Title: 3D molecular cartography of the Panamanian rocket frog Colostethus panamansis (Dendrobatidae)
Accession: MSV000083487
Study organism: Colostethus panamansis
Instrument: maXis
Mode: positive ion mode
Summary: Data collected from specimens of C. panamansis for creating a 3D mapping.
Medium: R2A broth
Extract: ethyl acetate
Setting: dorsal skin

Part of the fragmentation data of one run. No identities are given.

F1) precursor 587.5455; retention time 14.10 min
<pre>
587.5483 999
216.9246 100
251.0280 84
212.9754 81
175.0618 58
558.0086 58
158.9653 57
258.9304 57
226.9542 56
181.0268 56
132.9885 55
395.1320 53
293.1481 52
280.9190 49
585.4325 49
131.0027 47
266.9778 47
200.8529 44
410.0322 43
472.9987 43
203.0615 42
269.0033 42
</pre>

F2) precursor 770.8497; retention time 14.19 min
<pre>
226.9523 999
362.9258 215
158.9649 169
430.9142 165
294.9381 71
227.9531 48
</pre>

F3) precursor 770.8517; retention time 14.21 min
<pre>
226.9505 999
362.9249 253
430.9126 137
158.9635 136
294.9420 45
498.9020 36
</pre>

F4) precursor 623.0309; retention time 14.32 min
<pre>
623.0306 999
540.0051 924
477.9897 310
558.0184 269
393.9674 205
475.9936 172
413.9749 163
455.9870 151
415.9697 121
331.9546 120
541.0118 94
351.9615 75
478.9971 75
289.9419 70
395.9687 66
329.9548 63
457.9811 57
352.9471 55
287.9460 43
290.9247 42
125.9906 37
191.9603 37
</pre>

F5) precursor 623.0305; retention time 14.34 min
<pre>
540.0071 999
623.0309 908
558.0163 332
477.9878 315
475.9960 259
455.9879 180
393.9718 176
413.9737 158
415.9730 143
331.9518 142
351.9582 86
289.9473 76
541.0075 67
353.9577 64
457.9916 63
395.9697 54
559.0151 54
290.9265 53
478.9926 53
267.9440 48
373.9607 44
292.9233 44
</pre>

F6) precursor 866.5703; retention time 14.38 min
<pre>
563.5002 999
564.5090 643
565.4900 345
566.4890 151
220.0343 92
564.5734 88
286.0728 68
188.0978 68
304.0719 62
257.2511 50
785.5025 48
625.9699 46
125.0797 43
812.5380 42
381.2964 42
717.0024 42
404.0279 41
314.0982 41
830.5552 40
848.5970 40
308.2657 38
658.1733 38
</pre>

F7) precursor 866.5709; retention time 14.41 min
<pre>
563.5074 999
564.5123 683
565.4840 349
220.0352 169
313.2699 133
304.0750 119
866.5692 110
567.4927 107
239.2352 103
566.4874 102
188.0897 96
653.2320 90
784.5035 90
286.0691 88
97.0261 86
268.0711 86
830.5977 83
165.1635 81
785.4963 77
221.0945 74
810.2934 72
123.1160 71
</pre>

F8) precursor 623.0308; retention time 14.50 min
<pre>
623.0317 999
540.0048 898
477.9892 317
558.0141 277
393.9702 229
455.9885 213
475.9936 179
415.9732 159
413.9788 153
541.0071 108
351.9599 74
331.9547 70
289.9468 64
478.9901 54
457.9829 51
559.0180 50
329.9551 49
287.9455 46
125.9939 44
395.9672 42
269.9374 39
373.9660 37
</pre>

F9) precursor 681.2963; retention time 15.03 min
<pre>
622.0319 999
592.3139 112
195.1172 100
229.1467 100
246.1245 98
576.9180 97
538.9113 93
510.5466 92
606.0831 87
599.2383 85
489.1595 84
570.4212 84
273.1496 81
170.0571 79
447.2323 79
472.6527 79
673.7142 79
184.0597 78
584.1673 78
368.9228 78
527.6411 78
544.4061 78
</pre>

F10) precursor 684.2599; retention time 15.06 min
<pre>
622.0233 999
623.0269 172
624.0463 121
452.1713 119
372.0114 115
623.7178 111
640.9808 103
440.6586 101
229.1548 99
397.0774 97
305.1547 95
266.0681 95
189.1245 94
584.6357 94
414.2177 93
529.1670 93
500.1093 92
417.0157 89
288.0106 87
434.0614 87
210.0742 87
285.0059 86
</pre>

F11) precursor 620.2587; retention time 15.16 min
<pre>
540.0098 999
477.9925 406
558.0217 377
475.9954 248
393.9721 220
455.9904 218
413.9803 149
415.9764 121
351.9599 111
331.9568 99
541.0101 98
457.9824 78
269.9387 53
289.9433 52
353.9584 51
333.9520 49
329.9582 48
291.9412 46
287.9474 43
292.9218 38
391.9771 36
352.9465 36
</pre>

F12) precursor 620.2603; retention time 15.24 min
<pre>
540.0059 999
477.9904 428
558.0157 358
475.9935 249
393.9700 243
455.9872 223
415.9722 157
413.9757 149
331.9536 127
541.0090 97
351.9599 94
289.9430 81
457.9855 66
329.9609 59
373.9690 57
353.9532 55
269.9369 53
125.9918 49
395.9662 49
290.9258 42
291.9380 37
245.9365 37
</pre>

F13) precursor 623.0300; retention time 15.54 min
<pre>
623.0326 999
540.0055 879
477.9894 321
558.0142 268
475.9926 219
393.9711 194
455.9886 173
413.9746 139
331.9541 114
415.9726 100
541.0092 93
289.9449 66
351.9600 65
457.9832 47
373.9663 45
287.9505 45
269.9373 41
290.9258 41
333.9479 40
478.9877 40
</pre>

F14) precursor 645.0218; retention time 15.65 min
<pre>
616.7708 999
484.4836 853
129.1026 814
578.2711 786
598.2236 769
450.7529 758
487.4933 747
541.7801 735
263.1455 719
584.5259 719
365.1977 713
133.0679 690
391.1963 690
620.4681 690
635.0355 690
286.1450 685
438.5328 685
390.6627 662
550.7865 662
586.5967 662
633.0713 662
578.3359 657
</pre>

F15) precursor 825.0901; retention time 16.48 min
<pre>
152.0560 999
364.0652 934
727.0872 134
254.0826 90
365.0641 82
727.1276 77
153.0535 73
147.1082 72
556.1602 68
432.1081 68
362.9175 67
684.2823 67
670.0215 65
670.3324 58
245.1291 56
780.0736 54
629.2524 53
685.0460 53
554.9711 53
608.1340 52
366.0948 51
486.1331 51
</pre>

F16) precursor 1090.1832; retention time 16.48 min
<pre>
364.0659 999
152.0584 546
727.1174 287
749.0962 150
386.0483 149
365.0706 142
622.0314 92
410.1573 85
630.0838 74
152.1015 67
174.0385 66
728.1180 59
366.0695 58
556.1315 58
207.0025 57
314.1042 55
728.1615 55
212.1078 51
488.1592 51
325.0426 50
576.0634 48
221.0643 47
</pre>

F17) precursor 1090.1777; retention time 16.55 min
<pre>
364.0636 999
152.0565 510
727.1246 209
365.0659 173
793.0770 55
153.0553 45
775.3676 44
728.1012 44
230.1147 41
833.1716 39
630.1017 38
993.0060 38
679.4327 37
1060.0909 37
366.0804 36
527.0247 35
250.9140 35
428.0265 34
386.0467 34
930.0336 34
441.1778 33
530.0902 33
</pre>

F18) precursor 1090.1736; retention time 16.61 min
<pre>
364.0679 999
152.0548 580
727.1295 234
365.0769 171
112.0518 86
793.0748 84
121.8760 80
153.0529 73
1047.9578 67
1030.3610 63
765.0623 59
386.0654 56
574.1278 56
440.0673 54
529.0972 53
533.2623 52
993.1409 51
325.0471 48
536.9253 48
749.0933 48
772.2979 48
627.1890 47
</pre>

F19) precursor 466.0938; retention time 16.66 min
<pre>
254.0889 999
208.0832 452
236.0736 274
152.0560 211
178.0691 203
190.0700 169
128.0806 92
256.0839 92
97.0322 89
255.0961 86
240.0736 75
153.0589 72
192.0520 72
191.0679 67
245.0481 65
176.9925 64
373.1112 64
422.2415 62
113.0315 61
136.0579 61
309.9475 61
176.0536 60
</pre>

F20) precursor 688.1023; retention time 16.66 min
<pre>
152.0563 999
364.0604 164
153.0589 102
153.0386 95
575.5280 83
622.0220 67
572.2108 55
174.0337 54
314.1093 51
653.0427 51
327.1635 49
136.9991 47
201.1241 47
437.0381 47
499.9845 47
527.1908 47
136.0673 46
242.0763 46
390.1573 46
176.0585 45
611.9880 44
355.1546 43
</pre>

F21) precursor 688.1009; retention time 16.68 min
<pre>
152.0569 999
314.1095 242
364.0609 201
153.0586 116
365.0697 78
187.0690 61
296.0948 59
499.8367 57
315.0923 50
380.9978 50
578.9553 50
241.0779 48
328.1164 48
228.1198 44
377.9370 44
570.8306 44
517.9893 43
536.2109 43
136.0582 43
155.0822 43
194.0675 43
505.5666 43
</pre>

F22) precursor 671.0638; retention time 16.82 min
<pre>
347.0273 999
623.0279 214
234.9932 130
112.0513 105
152.0566 99
460.6939 94
348.0218 93
148.0590 88
622.0361 86
444.8535 83
347.2012 81
111.0072 70
180.0677 69
616.7583 67
448.1496 65
396.0970 64
176.9908 61
226.0800 61
372.0584 60
119.0070 59
294.9688 58
402.1737 58
</pre>

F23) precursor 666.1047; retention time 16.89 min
<pre>
622.0308 999
97.0294 484
325.0442 227
227.0624 131
213.0153 112
238.1654 95
326.0500 93
558.0066 87
455.9943 74
623.0297 73
115.0389 70
201.0287 69
136.0589 67
119.0095 65
603.5922 64
167.0409 63
260.1123 62
618.1141 61
152.0479 59
288.0202 59
112.0478 57
321.9276 57
</pre>

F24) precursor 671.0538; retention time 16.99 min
<pre>
347.0265 999
152.0556 441
623.0373 159
622.0334 119
348.0283 110
624.0353 72
136.0588 67
268.9894 62
346.0391 60
364.0573 60
399.1833 57
223.0698 55
474.0426 54
140.1825 53
393.8573 53
135.0312 51
249.0412 50
524.0668 48
555.2067 47
221.1089 45
296.1043 45
344.9770 43
</pre>

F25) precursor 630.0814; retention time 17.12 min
<pre>
112.0500 999
176.9933 188
306.0460 171
226.0728 145
95.0253 127
178.0721 94
236.0810 94
381.9101 91
511.8851 89
283.0479 87
221.0196 83
596.7162 81
620.6115 77
113.0476 76
258.0522 76
513.1517 75
383.9405 74
531.1558 74
288.1565 70
314.1397 67
200.0975 66
254.0861 66
</pre>

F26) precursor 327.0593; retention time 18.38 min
<pre>
136.0613 999
112.0509 522
166.0896 208
137.0610 199
95.0230 168
176.9969 163
97.0292 161
120.0825 158
152.0557 158
178.0142 152
176.0728 122
264.1294 103
121.0817 94
126.0651 89
226.0791 89
310.0992 88
178.0848 86
325.1640 85
105.0684 82
183.1465 79
205.0480 74
232.0810 72
</pre>

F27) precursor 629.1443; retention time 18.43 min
<pre>
152.0573 999
112.0511 314
97.0285 241
478.0978 192
309.0375 132
213.0120 111
327.0449 81
254.0821 73
199.0698 69
626.0356 60
181.0507 59
130.0422 58
95.0227 55
120.0817 53
457.1246 52
153.0609 51
480.0988 51
208.0607 49
405.0978 49
549.7448 49
147.0737 49
288.0381 48
</pre>

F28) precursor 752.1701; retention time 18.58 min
<pre>
314.1112 999
500.0755 160
622.0299 159
296.0996 119
437.2000 109
152.0582 106
314.1490 89
377.0545 85
620.1691 82
315.1095 81
651.9835 76
710.8027 76
428.1412 73
430.1852 71
559.2552 71
262.1049 68
349.0038 68
393.1876 68
422.1762 68
537.6375 68
726.8776 67
215.0332 65
</pre>

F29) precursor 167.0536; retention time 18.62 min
<pre>
151.0234 999
133.0168 352
152.0201 302
167.0529 204
134.9966 176
108.0446 157
137.1037 132
</pre>

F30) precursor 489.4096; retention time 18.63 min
<pre>
444.3470 999
446.3477 188
489.4167 141
445.3540 132
369.2736 92
178.0732 76
173.0975 75
227.0661 75
181.0682 75
232.1131 69
98.9818 67
207.1211 67
247.0856 67
213.0173 66
166.0536 65
283.0629 64
444.2130 64
426.3342 59
193.1123 59
307.0753 59
425.1089 58
113.1316 57
</pre>

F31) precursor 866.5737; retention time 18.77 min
<pre>
563.5008 999
564.5035 467
188.0900 222
565.4823 169
622.0326 98
566.4821 97
227.0581 96
263.0226 84
375.0732 79
215.0355 77
623.0370 76
199.0914 74
140.0744 72
670.0980 71
782.5477 71
524.9640 69
203.0502 69
514.2438 68
226.1200 66
197.1225 65
317.0821 65
489.2638 64
</pre>

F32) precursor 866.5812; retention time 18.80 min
<pre>
563.5026 999
564.5045 316
565.4911 196
286.0653 63
220.0320 50
250.0515 43
188.0927 40
152.0499 40
775.0537 40
228.1829 39
696.9407 38
164.9216 38
511.6991 38
463.2269 36
464.8528 36
525.2580 36
268.0570 35
713.3198 35
783.5219 35
163.0768 34
505.1461 34
729.2999 34
</pre>

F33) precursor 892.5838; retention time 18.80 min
<pre>
589.5178 999
590.5133 389
591.5099 221
592.5161 128
892.5831 97
304.0830 94
402.0858 89
326.0596 85
811.5291 81
876.5635 80
219.0268 77
123.1189 74
188.0931 72
593.5023 71
548.1001 70
646.2948 68
563.4860 67
240.0937 66
220.0463 62
493.1501 62
569.3089 62
309.1709 61
</pre>

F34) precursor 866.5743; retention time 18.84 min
<pre>
563.5027 999
564.5037 343
565.4794 319
188.0933 127
386.0435 95
566.4818 86
304.0814 68
782.5438 63
286.0723 58
638.2498 58
251.2439 56
206.1028 55
561.4977 55
152.0582 54
286.0091 54
239.0701 52
155.1375 50
327.0463 48
358.2273 47
819.3071 46
551.2026 45
260.1584 44
</pre>

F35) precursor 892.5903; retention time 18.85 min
<pre>
589.5174 999
590.5267 396
591.5015 182
592.4988 87
220.0424 78
808.5426 78
213.0157 74
315.9050 68
604.1784 66
892.5799 59
133.0878 58
810.5076 58
286.0660 57
295.1509 55
840.5395 54
107.0865 53
296.0961 52
268.1091 52
507.2010 51
222.1812 51
416.0368 51
589.1111 51
</pre>

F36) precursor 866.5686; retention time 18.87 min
<pre>
563.5012 999
564.5014 398
565.4803 200
188.0857 171
566.5026 125
239.2377 106
220.0311 94
206.1058 86
784.5251 85
152.0612 73
327.2572 64
269.1938 61
355.2345 54
185.0608 52
155.1669 51
151.1536 49
121.1050 48
259.1106 47
363.0901 46
148.0790 45
209.0596 44
357.0470 44
</pre>

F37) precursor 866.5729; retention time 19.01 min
<pre>
563.5049 999
564.5052 395
565.4907 238
220.0389 123
188.0897 111
206.1000 75
268.0558 70
304.0809 56
566.4918 52
832.5562 46
784.4888 43
325.2673 43
286.0656 39
429.0186 35
195.1160 34
564.6800 34
251.0117 33
619.0083 33
830.5773 32
169.1569 31
251.2429 30
555.9617 30
</pre>

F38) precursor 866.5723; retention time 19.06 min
<pre>
563.5031 999
564.5077 384
565.4828 237
188.0897 93
782.5401 77
220.0377 67
268.0511 52
566.5132 48
250.0464 40
286.0558 34
784.5182 32
567.4843 31
</pre>

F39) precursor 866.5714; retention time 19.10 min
<pre>
563.5026 999
564.5114 549
565.4901 335
784.5131 133
566.4858 116
782.5289 102
188.0897 98
220.0347 97
286.0753 76
563.4278 70
239.2406 61
304.0803 57
123.1139 52
250.0495 43
151.1497 39
152.0653 36
141.1711 35
561.4691 34
532.3399 34
268.0516 34
364.0505 33
233.1751 32
</pre>

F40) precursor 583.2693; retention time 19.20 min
<pre>
583.2736 999
558.0156 72
135.0590 51
239.1064 44
580.5731 39
322.2402 38
217.1087 36
307.1649 36
235.1346 34
183.0650 33
392.1933 33
291.0949 33
119.9741 32
326.3315 32
329.9609 32
177.0891 30
311.9783 30
331.0078 30
343.3231 30
297.2881 29
534.2505 29
271.1243 28
</pre>

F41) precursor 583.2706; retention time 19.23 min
<pre>
583.2770 999
115.0734 157
391.9787 78
265.1500 77
329.0175 73
285.1377 69
99.0777 67
197.1888 67
357.1498 67
333.1613 66
132.0734 61
303.0651 60
193.0624 59
211.1439 59
295.1300 57
542.2201 57
268.0507 57
235.1657 55
214.0549 55
305.0428 55
351.1944 55
120.0804 54
</pre>

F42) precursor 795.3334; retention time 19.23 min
<pre>
795.3386 999
705.3490 55
563.4904 49
706.3777 39
382.3056 38
749.2812 36
107.0522 33
116.0741 32
187.1033 30
472.2005 29
204.9172 28
137.1004 27
279.1575 27
112.0764 26
466.1512 26
219.1003 26
211.1452 25
314.1146 24
399.2183 24
123.0400 24
288.1579 24
481.1736 24
</pre>

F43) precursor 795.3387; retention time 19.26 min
<pre>
795.3382 999
705.3257 88
705.3574 85
99.0437 79
712.4208 76
735.4825 73
136.0834 67
284.1056 63
433.1527 59
339.1551 57
434.1584 57
114.0389 56
453.1059 55
707.0615 55
164.9174 54
751.0929 53
361.1989 50
461.0918 49
164.0117 48
302.1879 48
567.0455 48
422.1634 46
</pre>

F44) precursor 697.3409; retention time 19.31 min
<pre>
697.3375 999
694.4499 104
209.1252 94
527.1507 92
255.0887 70
323.1708 70
327.1245 70
363.0979 70
546.0886 68
333.2030 67
267.0155 65
168.1084 64
382.1133 64
256.1254 63
367.2551 63
650.3619 61
500.3503 58
537.3209 58
629.5264 57
695.4352 57
321.2372 56
235.1104 56
</pre>

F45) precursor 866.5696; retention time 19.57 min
<pre>
563.5018 999
564.5100 449
565.5023 101
188.0929 83
782.5342 70
220.0332 68
561.4839 58
566.4816 56
567.5010 49
286.0637 48
239.2352 43
304.0786 41
784.5029 40
206.1009 40
367.2607 35
783.5273 35
831.5552 33
553.9934 32
784.5451 31
</pre>

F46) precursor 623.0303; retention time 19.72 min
<pre>
623.0308 999
540.0069 743
477.9893 306
558.0158 262
393.9712 187
475.9949 167
455.9857 144
415.9736 95
413.9757 95
541.0081 90
331.9521 80
351.9618 64
289.9456 51
478.9910 48
269.9392 42
457.9875 41
559.0190 40
352.9454 35
329.9612 35
311.9442 35
290.9302 34
</pre>

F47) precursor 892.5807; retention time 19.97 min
<pre>
589.5218 999
590.5223 566
591.5149 263
889.5487 141
99.0795 104
109.1019 95
175.1316 93
266.2574 92
286.0726 87
774.6145 84
265.2504 80
455.1828 74
405.1004 73
856.5765 72
735.4885 71
441.0822 68
551.1561 68
639.3495 68
726.5083 68
578.5124 67
206.1056 66
234.0092 66
</pre>

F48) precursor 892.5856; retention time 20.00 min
<pre>
589.5178 999
590.5175 387
220.0358 150
591.5248 137
326.0679 74
592.4951 74
666.9291 73
684.4509 69
591.4738 67
810.5665 64
290.0424 63
181.0782 63
593.5197 63
111.1227 62
284.0220 62
858.6013 61
507.1766 59
167.9999 57
689.0486 57
326.1490 56
611.2274 55
268.0617 54
</pre>

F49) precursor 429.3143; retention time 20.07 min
<pre>
429.3203 999
427.3073 144
371.1555 92
298.1685 80
158.9609 77
167.1125 67
275.1111 63
209.0858 58
387.1831 45
164.9326 44
221.0897 42
203.0019 41
178.0952 40
243.1337 40
242.9836 39
139.0735 38
182.1297 37
275.1937 37
363.1061 37
257.1751 36
399.0609 35
205.1928 34
</pre>

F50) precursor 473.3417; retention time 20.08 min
<pre>
473.3467 999
471.3251 266
277.1818 51
403.3214 43
447.3137 42
142.0868 39
216.0578 37
299.2553 37
412.2322 36
319.0936 36
161.0175 35
204.0269 35
216.9264 35
311.1797 35
280.0199 34
267.0032 34
396.0984 34
400.8374 34
428.9773 34
142.0606 32
359.2437 32
345.2043 30
</pre>

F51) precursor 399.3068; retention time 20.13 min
<pre>
399.3108 999
336.2353 114
397.2947 98
338.2003 97
291.1667 91
280.1107 76
106.9655 75
154.0899 73
379.0807 70
183.1251 67
236.1298 65
292.1760 64
397.3911 62
340.1452 62
240.1022 61
320.1383 59
352.2085 56
229.1518 56
195.0201 55
253.1769 55
238.8835 54
307.2331 54
</pre>

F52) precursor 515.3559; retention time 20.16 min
<pre>
515.3543 999
251.0383 236
131.0038 84
224.9798 69
176.9779 69
233.2263 59
193.9852 58
263.9853 54
161.0116 53
146.9974 51
156.9512 51
128.9589 47
141.0584 47
418.9819 46
247.0393 45
321.1756 45
262.0571 44
275.0678 44
184.9807 43
175.0334 42
272.9827 42
422.1726 42
</pre>

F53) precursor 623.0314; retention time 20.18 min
<pre>
623.0321 999
540.0082 772
477.9876 392
558.0163 353
393.9725 272
226.9523 228
475.9889 218
216.9225 199
455.9916 192
413.9788 161
541.0046 146
331.9566 133
415.9807 112
353.9615 89
351.9580 83
621.4142 82
620.4224 70
373.9711 68
621.3771 67
416.9724 65
414.9846 64
204.9836 64
</pre>

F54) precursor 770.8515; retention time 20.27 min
<pre>
226.9514 999
362.9280 221
158.9646 149
430.9141 127
294.9384 69
227.9555 53
498.8988 34
</pre>

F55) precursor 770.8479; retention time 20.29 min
<pre>
226.9507 999
362.9254 141
158.9642 120
430.9104 102
294.9359 36
</pre>

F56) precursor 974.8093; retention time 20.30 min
<pre>
226.9502 999
430.9120 800
362.9263 494
566.8881 263
498.8930 205
702.8636 155
431.9146 115
634.8796 92
158.9625 82
294.9360 74
770.8465 61
432.9183 51
420.8831 44
200.9491 37
404.9140 33
499.8979 33
487.7314 31
472.9007 30
</pre>

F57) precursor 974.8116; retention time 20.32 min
<pre>
226.9498 999
430.9132 946
362.9238 723
498.9018 292
566.8917 274
294.9404 153
634.8759 153
702.8626 147
158.9621 110
363.9229 64
227.9569 50
352.8976 46
377.2477 42
431.9093 41
432.9178 38
387.0085 35
838.8297 35
216.9255 30
</pre>

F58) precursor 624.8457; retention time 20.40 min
<pre>
622.0271 999
623.0298 182
540.0032 133
216.9208 98
226.9516 72
558.0128 45
477.9836 40
218.9213 39
158.9649 35
</pre>

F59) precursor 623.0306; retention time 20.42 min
<pre>
540.0068 999
623.0329 941
226.9517 366
477.9890 340
393.9706 275
475.9909 236
216.9217 225
558.0170 223
158.9640 218
455.9856 197
351.9633 160
331.9511 158
415.9747 139
413.9744 136
541.0124 121
167.9994 88
227.9618 86
289.9496 69
269.9375 64
349.9646 63
127.9912 62
161.0176 62
</pre>

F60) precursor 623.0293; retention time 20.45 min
<pre>
623.0273 999
540.0029 851
477.9925 263
558.0143 227
475.9914 213
331.9576 206
226.9492 160
455.9873 142
541.0063 115
413.9737 113
393.9661 112
216.9215 94
333.9540 91
289.9430 81
351.9610 66
373.9663 58
457.9810 57
353.9605 56
415.9668 50
158.9622 47
602.0142 45
478.9965 42
</pre>

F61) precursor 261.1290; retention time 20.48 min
<pre>
261.1309 999
109.0664 101
123.0851 67
143.0880 65
125.1033 62
161.0955 53
226.1367 52
118.0859 51
190.0047 50
177.1036 47
192.1256 47
121.0605 46
182.0890 46
259.1598 45
151.9658 45
155.0708 43
173.0265 43
</pre>

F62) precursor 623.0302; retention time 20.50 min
<pre>
540.0054 999
623.0317 926
477.9909 306
558.0162 305
393.9705 186
455.9853 172
475.9929 162
415.9732 158
413.9774 147
541.0045 122
331.9572 101
290.9297 60
289.9427 52
559.0159 50
351.9543 50
269.9410 49
411.9798 46
311.9489 44
353.9538 40
395.9695 39
329.9590 39
373.9687 39
</pre>

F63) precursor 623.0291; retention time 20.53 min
<pre>
623.0321 999
540.0046 890
477.9889 391
558.0148 361
475.9892 241
393.9696 239
455.9877 168
413.9759 166
415.9726 113
541.0106 93
331.9566 87
289.9419 79
351.9573 74
287.9442 67
559.0256 66
291.9386 64
457.9822 61
269.9370 55
349.9639 53
353.9577 51
125.9939 47
354.9391 45
</pre>

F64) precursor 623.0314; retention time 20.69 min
<pre>
623.0308 999
540.0050 971
477.9885 409
558.0150 309
475.9935 240
455.9863 239
393.9712 192
413.9757 142
331.9523 130
415.9723 127
541.0057 120
289.9453 87
351.9588 81
457.9817 71
478.9799 61
411.9769 51
291.9391 48
353.9566 47
125.9910 43
287.9451 43
329.9590 42
333.9478 42
</pre>

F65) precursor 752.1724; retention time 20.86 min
<pre>
314.1087 999
152.0594 376
171.0732 133
622.0211 130
342.1661 105
176.0569 105
317.9915 98
709.9354 94
480.5837 92
278.0872 91
677.7209 84
194.0650 82
201.1217 81
673.4948 81
192.0881 79
640.9687 78
287.0698 77
711.9753 77
429.2299 76
702.1909 76
623.0220 74
710.5662 74
</pre>
